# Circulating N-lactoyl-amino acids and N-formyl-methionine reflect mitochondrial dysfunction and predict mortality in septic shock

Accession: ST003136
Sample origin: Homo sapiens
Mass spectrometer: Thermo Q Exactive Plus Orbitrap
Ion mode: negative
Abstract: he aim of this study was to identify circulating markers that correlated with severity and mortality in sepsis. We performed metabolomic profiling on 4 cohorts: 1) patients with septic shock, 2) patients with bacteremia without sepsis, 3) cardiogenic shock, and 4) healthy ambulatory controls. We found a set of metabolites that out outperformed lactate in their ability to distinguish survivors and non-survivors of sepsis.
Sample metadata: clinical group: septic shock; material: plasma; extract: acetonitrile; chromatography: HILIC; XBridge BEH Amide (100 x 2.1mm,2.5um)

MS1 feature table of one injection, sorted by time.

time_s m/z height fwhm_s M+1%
275 145.014 9.2e4 12 -
275 382.154 8.1e4 7 -
275 466.149 7.5e4 8 -
275 132.030 6.7e4 11 -
276 223.098 1.1e6 6 13
276 257.080 1.0e6 6 15
276 289.068 9.7e5 5 12
276 471.203 8.3e5 4 -
276 338.198 4.2e5 5 19
276 295.119 3.8e5 5 -
276 190.100 3.1e5 5 -
276 574.303 3.1e5 4 -
276 456.188 2.5e5 5 -
276 399.069 2.5e5 7 -
276 161.082 2.2e5 6 -
276 271.075 2.2e5 5 -
276 411.130 2.1e5 7 -
276 266.013 1.9e5 8 -
276 331.024 1.8e5 5 -
276 242.048 1.7e5 5 -
276 93.010 1.5e5 53 -
276 147.118 1.4e5 5 -
276 313.075 1.4e5 5 -
276 272.059 1.4e5 5 -
276 471.163 1.2e5 6 -
276 263.058 9.0e4 7 -
276 245.034 8.3e4 9 -
276 179.038 8.0e4 45 -
276 338.115 7.6e4 9 -
276 343.995 6.4e4 25 -
277 147.066 1.1e6 5 -
277 352.177 1.0e6 6 22
277 189.092 9.9e5 15 12
277 324.094 6.2e5 11 14
277 211.002 4.9e5 5 19
277 332.080 4.7e5 14 -
277 255.088 4.1e5 5 -
277 539.139 3.6e5 7 22
277 715.223 3.2e5 5 -
277 307.084 2.3e5 13 -
277 147.030 2.2e5 8 -
277 415.161 2.0e5 7 -
277 225.088 1.8e5 11 -
277 331.084 1.5e5 14 -
277 259.013 1.5e5 6 -
277 410.060 1.4e5 6 -
277 302.661 1.2e5 6 -
277 393.045 1.0e5 6 -
277 483.151 9.9e4 9 -
277 267.578 7.6e4 7 -
277 261.109 6.5e4 7 -
277 145.028 6.0e4 5 -
277 233.039 5.9e4 11 -
279 90.028 1.3e6 5 -
279 244.585 7.5e5 11 27
279 326.125 6.7e5 11 14
279 188.084 4.6e5 6 -
279 378.193 3.8e5 5 19
279 332.145 2.5e5 11 -
279 412.040 2.2e5 7 -
279 437.035 2.0e5 7 -
279 246.125 1.5e5 13 -
279 159.078 1.4e5 11 -
279 152.049 1.4e5 6 -
279 316.052 1.2e5 6 -
279 319.021 1.2e5 7 -
279 368.049 1.1e5 6 -
279 432.002 1.1e5 7 -
279 206.082 8.8e4 8 -
279 195.034 8.5e4 8 -
279 124.023 7.3e4 5 -
279 178.064 6.7e4 5 -
280 202.109 9.0e5 6 10
280 199.084 5.7e5 7 9
280 163.061 5.5e5 15 7
280 430.005 2.8e5 8 -
280 197.056 1.9e5 11 -
280 416.011 1.8e5 8 -
280 320.132 1.4e5 9 -
280 193.995 9.4e4 7 -
280 434.021 8.5e4 7 -
280 514.174 8.0e4 5 -
280 274.120 6.7e4 9 -
280 132.997 6.4e4 9 -
281 209.057 4.5e5 12 -
281 337.089 3.6e5 6 -
281 339.056 1.6e5 15 -
281 328.107 9.8e4 9 -
281 173.082 6.8e4 14 -
281 338.060 5.8e4 9 -
282 336.658 2.4e5 6 -
282 99.007 1.9e5 31 -
282 691.205 6.6e4 5 -
283 222.135 9.6e5 15 10
283 408.132 2.1e5 12 15
283 204.014 2.0e5 9 -
283 88.997 1.6e5 8 -
283 264.035 1.6e5 9 -
283 213.017 9.6e4 12 -
283 577.068 9.3e4 6 -
283 407.136 5.9e4 11 -
283 280.104 5.9e4 7 -
285 226.058 1.1e6 11 8
285 90.028 9.0e5 7 -
285 283.078 5.0e5 7 -
285 142.087 4.1e5 7 -
285 269.060 2.9e5 9 -
285 259.060 1.4e5 7 -
285 398.131 1.4e5 6 -
285 189.077 1.4e5 6 -
285 183.052 8.6e4 7 -
285 205.044 7.5e4 7 -
286 403.122 4.9e5 6 -
286 356.099 3.9e5 8 25
286 201.113 2.4e5 8 -
286 327.065 2.3e5 9 -
286 214.102 2.2e5 6 -
286 199.073 2.1e5 14 -
286 283.030 2.1e5 15 -
286 199.098 2.0e5 6 -
286 401.157 1.9e5 6 -
286 127.051 1.3e5 7 -
286 241.988 1.3e5 8 -
286 198.023 1.0e5 6 -
286 172.045 1.0e5 6 -
286 304.044 7.2e4 7 -
286 301.083 7.1e4 5 -
286 106.044 7.0e4 5 -
287 387.054 1.1e6 7 12
287 468.171 8.5e5 6 16
287 385.088 5.4e5 7 -
287 262.070 5.4e5 7 13
287 397.116 5.1e5 19 15
287 383.123 4.1e5 5 18
287 163.040 3.4e5 6 -
287 238.025 2.7e5 7 -
287 365.072 2.5e5 8 -
287 112.015 2.4e5 9 -
287 122.000 2.1e5 9 -
287 343.188 2.0e5 6 -
287 592.075 1.9e5 6 -
287 319.143 1.9e5 6 -
287 466.206 1.8e5 6 -
287 464.240 1.5e5 5 -
287 140.023 1.5e5 8 -
287 181.064 1.5e5 8 -
287 208.062 1.3e5 7 -
287 324.073 1.3e5 8 -
287 673.193 1.3e5 6 -
287 590.109 1.2e5 5 -
287 119.050 1.1e5 7 -
287 322.066 1.1e5 7 -
287 202.049 1.1e5 7 -
287 93.035 9.6e4 6 -
287 166.003 8.7e4 9 -
287 267.010 8.3e4 7 -
287 240.023 8.1e4 6 -
287 445.012 7.8e4 6 -
287 354.105 7.4e4 21 -
288 366.109 8.6e5 13 -
288 277.074 5.5e5 16 12
288 239.991 4.6e5 8 -
288 360.130 4.2e5 6 -
288 258.075 4.0e5 6 -
288 111.031 3.3e5 8 -
288 541.266 2.2e5 7 -
288 410.148 2.1e5 7 -
288 98.949 1.6e5 20 -
288 244.094 1.4e5 6 -
288 260.072 1.4e5 6 -
288 166.029 1.0e5 5 -
289 165.023 4.4e5 8 -
289 531.110 3.2e5 5 -
289 276.077 1.6e5 19 -
289 339.092 1.4e5 6 -
289 236.060 1.2e5 9 -
289 136.040 1.1e5 25 -
289 122.025 9.8e4 15 -
289 191.098 8.8e4 5 -
289 362.121 7.5e4 5 -
289 192.030 7.3e4 9 -
289 279.041 6.9e4 9 -
289 199.171 6.6e4 42 -
290 129.039 9.6e5 4 -
290 365.090 5.9e5 14 17
290 509.128 2.6e5 5 -
290 415.162 2.6e5 8 -
290 152.996 1.3e5 6 -
290 348.070 1.1e5 5 -
290 258.029 9.7e4 6 -
290 145.014 9.2e4 15 -
290 194.906 7.3e4 9 -
290 90.010 7.0e4 39 -
292 115.040 9.9e5 14 6
292 197.082 5.4e5 5 -
292 329.029 4.5e5 5 -
292 473.085 4.0e5 5 -
292 514.137 3.8e5 6 24
292 134.028 3.3e5 7 -
292 124.002 3.1e5 38 -
